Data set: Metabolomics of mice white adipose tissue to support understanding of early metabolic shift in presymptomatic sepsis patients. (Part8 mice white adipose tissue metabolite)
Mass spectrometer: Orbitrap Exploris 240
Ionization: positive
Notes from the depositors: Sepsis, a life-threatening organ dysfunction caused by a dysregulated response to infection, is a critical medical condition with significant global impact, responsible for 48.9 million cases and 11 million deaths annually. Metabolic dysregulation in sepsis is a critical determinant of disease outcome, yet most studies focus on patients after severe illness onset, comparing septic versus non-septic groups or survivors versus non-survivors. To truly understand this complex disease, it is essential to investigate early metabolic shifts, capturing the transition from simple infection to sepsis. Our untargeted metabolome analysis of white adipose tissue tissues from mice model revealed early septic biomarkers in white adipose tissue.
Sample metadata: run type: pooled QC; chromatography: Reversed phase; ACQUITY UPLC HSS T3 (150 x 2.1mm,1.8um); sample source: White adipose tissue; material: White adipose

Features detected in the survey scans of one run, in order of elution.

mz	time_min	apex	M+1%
669.713	6.17	9.4e4	-
425.249	6.17	7.7e4	-
419.316	6.17	7.1e4	-
209.138	6.18	3.7e5	-
156.180	6.18	3.1e5	-
541.649	6.18	2.5e5	-
144.066	6.18	2.5e5	-
192.069	6.18	2.5e5	-
177.076	6.18	1.0e5	-
433.791	6.18	7.7e4	-
410.719	6.19	5.6e5	44
548.325	6.19	3.3e5	-
166.086	6.19	3.1e5	-
764.248	6.19	2.5e5	-
296.158	6.19	2.2e5	-
274.176	6.19	2.2e5	-
185.128	6.19	1.4e5	-
478.033	6.19	1.4e5	-
473.271	6.19	1.3e5	-
329.224	6.19	1.1e5	-
662.303	6.19	1.0e5	-
332.128	6.19	1.0e5	-
289.116	6.19	1.0e5	-
569.312	6.21	4.8e5	66
639.210	6.21	4.6e5	72
546.036	6.21	4.5e5	-
636.874	6.21	4.2e5	81
457.254	6.21	4.1e5	74
546.180	6.21	3.9e5	-
548.039	6.21	3.5e5	-
637.042	6.21	3.5e5	-
548.182	6.21	3.3e5	-
767.052	6.21	3.3e5	-
766.851	6.21	3.1e5	-
449.796	6.21	3.0e5	-
171.115	6.21	3.0e5	-
639.043	6.21	3.0e5	181
764.449	6.21	2.7e5	-
767.252	6.21	2.6e5	-
546.323	6.21	2.5e5	-
